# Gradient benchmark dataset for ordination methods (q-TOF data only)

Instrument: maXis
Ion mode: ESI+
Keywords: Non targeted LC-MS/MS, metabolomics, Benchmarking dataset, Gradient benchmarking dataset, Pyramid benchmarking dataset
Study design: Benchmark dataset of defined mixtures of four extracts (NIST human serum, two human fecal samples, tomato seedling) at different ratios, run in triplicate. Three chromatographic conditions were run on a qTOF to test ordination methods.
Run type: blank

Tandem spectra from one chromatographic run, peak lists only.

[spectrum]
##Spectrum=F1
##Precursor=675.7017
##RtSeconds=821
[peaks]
111.118 <7>
121.101 <5>
135.118 <6>
139.115 <4>
149.131 <7>
163.148 <5>
177.164 <5>
184.170 <4>
198.186 <6>
303.304 <20>
321.314 <27>
322.316 <7>
338.341 <100>
339.345 <23>

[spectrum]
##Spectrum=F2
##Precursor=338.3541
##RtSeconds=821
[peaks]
93.071 <60>
95.086 <65>
97.066 <54>
97.101 <78>
100.077 <73>
107.086 <84>
109.102 <61>
111.081 <72>
111.117 <34>
114.092 <63>
121.102 <82>
125.096 <35>
135.118 <100>
139.113 <32>
149.134 <70>
296.331 <41>
303.304 <39>
321.316 <33>

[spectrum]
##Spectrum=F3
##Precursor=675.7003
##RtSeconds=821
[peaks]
111.117 <4>
135.118 <6>
142.125 <4>
149.134 <6>
184.170 <4>
198.186 <5>
303.304 <20>
321.315 <31>
322.317 <6>
338.342 <100>
339.345 <24>

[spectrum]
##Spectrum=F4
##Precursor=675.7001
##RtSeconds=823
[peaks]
97.102 <5>
111.117 <5>
114.092 <6>
121.101 <4>
128.108 <5>
135.117 <8>
149.133 <7>
163.150 <5>
177.165 <4>
184.170 <4>
198.186 <4>
212.202 <5>
303.305 <19>
304.307 <4>
321.315 <29>
322.319 <7>
338.341 <100>
339.345 <24>

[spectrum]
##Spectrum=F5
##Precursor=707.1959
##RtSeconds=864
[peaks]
95.086 <19>
121.103 <11>
123.111 <10>
134.983 <32>
184.076 <100>
185.072 <10>
223.060 <15>
286.008 <9>
299.073 <16>
356.070 <17>
360.027 <15>
361.021 <12>
363.030 <11>
575.509 <39>
576.494 <13>
576.541 <10>
597.484 <81>
598.506 <27>

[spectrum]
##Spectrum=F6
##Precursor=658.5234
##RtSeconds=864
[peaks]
109.102 <5>
125.018 <12>
126.028 <5>
295.261 <6>
317.202 <5>
375.251 <27>
376.257 <10>
377.264 <100>
378.268 <30>
379.269 <7>
401.249 <7>

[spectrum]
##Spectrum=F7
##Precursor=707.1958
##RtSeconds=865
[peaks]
134.983 <32>
184.074 <100>
223.064 <55>
225.045 <53>
285.013 <59>
287.009 <40>
299.060 <68>
300.064 <27>
301.060 <57>
355.073 <77>
356.070 <68>
357.067 <99>
358.073 <33>
359.033 <45>
361.026 <59>
362.036 <26>
575.516 <32>
597.478 <72>

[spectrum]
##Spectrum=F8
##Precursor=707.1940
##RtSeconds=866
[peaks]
184.074 <44>
223.065 <41>
225.045 <45>
285.011 <41>
287.007 <32>
299.065 <62>
300.063 <40>
301.059 <46>
355.071 <78>
356.073 <66>
357.068 <100>
358.069 <44>
359.032 <52>
360.028 <33>
361.029 <59>
362.028 <33>
431.085 <27>
597.485 <30>

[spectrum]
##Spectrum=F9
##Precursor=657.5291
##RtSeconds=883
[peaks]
253.105 <4>
375.249 <19>
376.251 <11>
401.265 <100>
402.275 <18>
403.274 <12>
597.492 <6>

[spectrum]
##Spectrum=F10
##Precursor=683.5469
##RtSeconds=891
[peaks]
109.102 <5>
125.021 <5>
175.149 <5>
189.045 <4>
401.265 <100>
402.271 <22>
403.283 <36>
404.281 <6>
573.483 <9>
575.512 <12>
623.503 <6>

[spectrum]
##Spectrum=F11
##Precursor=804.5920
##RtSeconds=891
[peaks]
146.984 <34>
184.074 <100>
238.930 <6>
313.271 <5>
599.503 <6>
600.509 <5>
621.488 <43>
622.495 <22>
623.403 <5>
623.488 <13>
683.526 <5>
743.644 <7>
745.476 <19>
746.506 <7>
747.485 <7>

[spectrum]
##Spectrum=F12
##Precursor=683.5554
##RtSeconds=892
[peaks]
125.026 <6>
401.266 <100>
402.263 <25>
403.283 <21>
404.286 <9>
571.476 <9>
575.499 <12>
623.514 <6>

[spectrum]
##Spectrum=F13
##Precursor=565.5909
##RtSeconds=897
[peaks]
237.076 <4>
281.292 <13>
282.281 <100>
283.281 <19>
299.300 <17>
309.341 <9>
310.313 <84>
311.314 <25>
327.335 <14>
329.345 <6>

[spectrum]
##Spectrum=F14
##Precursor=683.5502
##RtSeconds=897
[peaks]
401.266 <100>
402.271 <25>
403.278 <7>

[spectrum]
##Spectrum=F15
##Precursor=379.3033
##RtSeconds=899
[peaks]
93.064 <7>
95.049 <19>
96.052 <7>
113.063 <19>
117.070 <9>
131.082 <8>
143.086 <6>
145.102 <7>
148.978 <7>
157.018 <7>
158.156 <6>
159.122 <6>
163.143 <6>
220.219 <7>
249.105 <6>
340.293 <7>
340.356 <100>
341.361 <13>

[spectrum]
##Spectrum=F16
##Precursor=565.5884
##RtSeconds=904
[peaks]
281.295 <15>
282.279 <100>
283.282 <19>
299.305 <20>
300.312 <5>
309.326 <15>
310.311 <98>
311.313 <22>
327.335 <17>

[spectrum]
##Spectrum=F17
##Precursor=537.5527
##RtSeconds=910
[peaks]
281.294 <14>
282.279 <100>
283.282 <19>
299.309 <19>
300.315 <4>
309.110 <5>
311.292 <5>
363.176 <4>

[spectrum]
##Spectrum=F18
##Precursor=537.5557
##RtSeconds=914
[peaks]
281.296 <15>
282.280 <100>
283.283 <20>
299.306 <11>

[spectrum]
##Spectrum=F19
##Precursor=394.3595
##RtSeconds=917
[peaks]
134.096 <100>
203.100 <18>
322.254 <51>
323.249 <15>

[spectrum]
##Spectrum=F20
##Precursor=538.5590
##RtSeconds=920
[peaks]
281.296 <13>
282.280 <100>
283.283 <20>
299.306 <10>

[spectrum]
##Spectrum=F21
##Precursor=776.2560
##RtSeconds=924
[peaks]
167.056 <15>
184.074 <10>
223.065 <35>
225.044 <23>
285.010 <28>
299.062 <65>
300.060 <13>
355.071 <100>
356.069 <27>
357.070 <15>
359.030 <55>
360.027 <17>
371.103 <33>
372.101 <13>
373.076 <11>
429.086 <19>
430.088 <11>
431.081 <9>

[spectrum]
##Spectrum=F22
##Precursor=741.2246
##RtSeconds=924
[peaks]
149.045 <9>
167.056 <45>
225.044 <26>
239.095 <28>
240.098 <7>
281.051 <18>
285.012 <8>
299.062 <100>
300.064 <25>
301.061 <14>
341.017 <7>
344.977 <18>
355.070 <18>
359.030 <51>
360.032 <17>
361.028 <9>
415.034 <17>
416.040 <10>

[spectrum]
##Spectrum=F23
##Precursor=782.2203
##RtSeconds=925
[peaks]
184.074 <100>
185.078 <5>
355.070 <4>
357.069 <7>

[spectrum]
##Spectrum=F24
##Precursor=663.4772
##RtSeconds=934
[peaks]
383.136 <9>
439.206 <61>
440.193 <4>
440.220 <10>
495.265 <100>
496.269 <34>
497.270 <8>
551.287 <8>
551.328 <55>
552.295 <9>
552.339 <7>
553.337 <7>
607.383 <14>
608.398 <7>

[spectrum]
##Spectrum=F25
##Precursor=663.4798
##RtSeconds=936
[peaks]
383.140 <10>
439.201 <37>
440.214 <8>
495.267 <100>
496.268 <42>
497.273 <5>
551.328 <57>
552.332 <24>
607.390 <23>
608.394 <13>

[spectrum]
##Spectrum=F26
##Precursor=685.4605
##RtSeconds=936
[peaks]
95.087 <23>
113.002 <20>
121.103 <19>
147.120 <16>
169.026 <53>
190.903 <26>
303.238 <18>
313.272 <31>
317.253 <24>
325.137 <14>
335.251 <30>
571.475 <81>
572.477 <39>
573.479 <33>
575.461 <24>
575.508 <100>
576.515 <37>
683.542 <19>

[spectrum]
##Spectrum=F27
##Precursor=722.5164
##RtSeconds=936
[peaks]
149.000 <12>
439.197 <10>
495.264 <100>
496.266 <27>
497.279 <5>
551.331 <80>
552.332 <32>
597.483 <6>
607.388 <71>
608.394 <33>
609.386 <9>
663.459 <27>
664.465 <17>
685.430 <35>

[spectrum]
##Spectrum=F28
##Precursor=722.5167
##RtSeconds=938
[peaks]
383.138 <5>
439.203 <19>
440.204 <5>
495.265 <100>
496.268 <29>
551.328 <83>
552.330 <26>
553.334 <5>
607.394 <52>
608.395 <30>
609.405 <6>
663.450 <28>
664.455 <13>
685.434 <31>

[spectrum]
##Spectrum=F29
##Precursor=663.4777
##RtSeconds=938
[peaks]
383.140 <10>
439.204 <37>
440.205 <10>
495.265 <100>
496.269 <28>
497.272 <5>
551.328 <52>
552.332 <18>
607.391 <21>
608.391 <11>

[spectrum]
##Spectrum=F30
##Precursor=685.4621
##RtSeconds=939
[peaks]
552.321 <14>
571.472 <37>
572.464 <14>
575.505 <100>
576.505 <33>

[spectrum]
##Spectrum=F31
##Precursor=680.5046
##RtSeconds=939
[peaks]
261.232 <5>
439.197 <14>
440.200 <8>
495.267 <88>
496.264 <33>
497.269 <9>
535.301 <4>
551.329 <100>
552.327 <21>
553.345 <8>
571.477 <13>
572.478 <5>
607.387 <71>
608.401 <28>
663.453 <18>
664.455 <18>

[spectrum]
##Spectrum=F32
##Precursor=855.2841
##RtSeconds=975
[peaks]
223.066 <40>
225.042 <16>
285.010 <22>
286.011 <15>
299.062 <49>
300.067 <26>
301.059 <24>
355.070 <100>
356.070 <58>
357.067 <85>
358.067 <16>
359.029 <32>
360.030 <27>
361.031 <34>
371.100 <21>
373.094 <24>
374.093 <14>
430.094 <18>

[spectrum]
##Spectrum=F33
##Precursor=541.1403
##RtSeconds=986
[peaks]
169.084 <20>
183.063 <30>
240.095 <20>
256.264 <100>
282.281 <73>
283.032 <21>
283.099 <23>
283.294 <54>
284.294 <31>
299.057 <43>
300.072 <27>
301.058 <47>
302.062 <33>
311.146 <20>
311.299 <72>
312.297 <24>
341.109 <20>
369.111 <19>
